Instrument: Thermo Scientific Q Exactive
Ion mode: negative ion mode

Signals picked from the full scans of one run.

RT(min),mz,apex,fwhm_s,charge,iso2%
15.20,119.017,3.8e6,2,-,-
15.21,388.029,3.0e7,59,-,-
15.21,141.072,1.9e6,3,-,-
15.22,717.042,3.0e6,42,-,-
15.23,96.969,3.2e6,2,-,-
15.25,141.070,1.4e7,3,-,-
15.25,119.017,3.9e6,3,-,-
15.25,697.997,1.6e6,6,-,-
15.25,904.007,1.2e6,52,-,-
15.25,469.350,1.1e6,8,-,-
15.26,738.998,6.8e6,54,-,-
15.26,821.001,5.3e6,52,-,-
15.26,305.192,2.9e6,8,-,-
15.26,223.125,2.4e6,9,-,-
15.26,387.267,2.1e6,9,1,-
15.26,575.996,1.1e6,58,-,-
15.29,427.018,8.1e6,72,-,-
15.29,402.999,5.1e6,6,1,-
15.29,320.996,3.9e6,8,1,8
15.29,386.786,1.4e6,4,1,-
15.30,140.963,1.2e7,8,1,-
15.30,656.995,7.5e6,57,-,-
15.30,509.020,4.4e6,69,1,-
15.30,304.854,2.2e6,6,-,-
15.30,222.914,2.0e6,5,-,-
15.30,591.024,1.5e6,60,-,-
15.30,574.992,5.9e6,62,-,-
15.31,615.994,1.6e6,51,1,-
15.32,305.189,1.6e6,3,-,-
15.32,223.123,1.5e6,4,-,-
15.32,238.993,1.1e6,11,-,-
15.32,345.015,1.5e7,75,1,2
15.32,263.012,1.1e7,80,-,-
15.32,141.071,1.1e7,5,-,-
15.32,156.990,4.6e6,54,-,-
15.32,492.989,4.1e6,71,1,-
15.32,428.021,1.1e6,59,-,-
15.35,410.986,4.3e6,74,-,-
15.37,222.916,9.6e5,5,-,-
15.41,119.017,1.6e7,9,1,4
15.41,179.038,1.2e7,9,1,1
15.41,143.991,2.9e6,13,-,-
15.41,328.984,2.1e6,13,1,-
15.42,221.030,2.0e6,5,1,-
15.42,141.071,5.1e6,5,-,-
15.43,154.062,5.0e6,14,1,-
15.44,134.047,1.2e6,8,-,-
15.45,246.981,2.5e6,18,-,-
15.46,263.097,2.7e6,6,1,5
15.49,134.047,1.3e6,5,-,-
15.55,134.047,1.0e6,8,-,-
15.56,146.965,5.6e6,9,-,-
15.57,126.905,4.1e6,24,-,-
15.63,94.980,2.5e6,44,-,-
15.64,116.928,3.7e6,13,-,-
15.64,140.963,3.0e6,3,-,-
15.72,141.070,2.3e6,5,-,-
15.75,134.047,9.1e5,137,-,-
15.77,140.962,1.8e6,2,-,-
15.88,140.963,1.6e6,3,-,-
15.89,281.107,1.0e6,33,-,-
15.90,141.071,1.6e6,4,-,-
16.04,141.071,1.1e6,2,-,-
16.14,141.071,9.9e5,3,1,-
16.26,116.071,1.0e6,136,-,-
16.28,133.014,3.8e6,132,-,-
16.28,75.008,2.2e6,151,-,-
16.28,216.928,1.0e6,49,-,-
16.32,78.959,9.7e6,93,1,-
16.37,96.969,3.2e7,92,-,-
16.52,111.008,1.8e6,41,1,-
16.54,194.946,1.7e6,44,-,-
16.55,191.019,2.4e7,39,1,-
16.84,131.082,6.3e6,40,-,-
17.35,146.965,9.1e5,31,-,-
17.38,145.098,2.0e7,29,1,-
17.59,155.001,6.3e6,159,-,-
17.94,201.025,1.3e6,136,-,-
17.95,191.019,2.5e7,21,1,-
17.95,111.008,1.6e6,19,1,-
17.97,106.041,1.6e6,2,-,-
17.97,83.025,1.2e6,136,1,-
17.98,121.029,4.2e6,153,1,-
17.98,115.040,9.5e5,136,1,-
